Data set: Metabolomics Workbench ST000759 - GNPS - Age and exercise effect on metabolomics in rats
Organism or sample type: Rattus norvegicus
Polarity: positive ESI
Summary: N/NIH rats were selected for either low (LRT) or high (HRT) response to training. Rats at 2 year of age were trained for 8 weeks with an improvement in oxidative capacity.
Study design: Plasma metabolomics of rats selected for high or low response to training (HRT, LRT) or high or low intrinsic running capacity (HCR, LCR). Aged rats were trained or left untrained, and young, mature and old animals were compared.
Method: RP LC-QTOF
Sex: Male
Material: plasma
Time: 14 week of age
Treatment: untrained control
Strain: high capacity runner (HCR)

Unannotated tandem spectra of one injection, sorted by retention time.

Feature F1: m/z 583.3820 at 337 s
203.140 6
219.174 100
583.382 67

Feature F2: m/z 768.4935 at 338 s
162.956 7
184.073 100
547.470 5
627.537 5
709.413 93

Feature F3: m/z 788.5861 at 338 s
184.073 17
730.533 100
788.586 56

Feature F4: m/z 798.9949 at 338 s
149.024 25
167.037 9
184.073 14
261.151 3
279.167 14
391.280 100
756.485 3

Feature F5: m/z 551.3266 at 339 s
327.077 17
383.142 28
439.202 74
495.265 50
551.324 100

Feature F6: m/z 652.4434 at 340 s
100.113 1
102.129 18
261.109 1
311.297 3
429.187 3
439.200 2
455.349 1
473.360 2
551.314 2
594.470 2
599.478 1
617.501 4
617.525 4
635.337 3
635.364 17
635.404 3
635.450 1
652.443 100

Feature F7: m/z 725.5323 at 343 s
542.488 62
666.480 100

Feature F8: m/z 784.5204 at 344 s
184.073 80
185.076 6
186.076 3
219.174 100
726.550 4

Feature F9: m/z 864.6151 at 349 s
184.073 12
604.533 3
806.564 100

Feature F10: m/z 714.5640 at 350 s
184.072 44
520.516 3
542.483 21
563.397 3
573.484 38
666.479 41
703.573 100

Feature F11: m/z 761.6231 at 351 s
184.073 27
703.572 100

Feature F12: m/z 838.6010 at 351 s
184.073 11
780.549 100
838.602 23
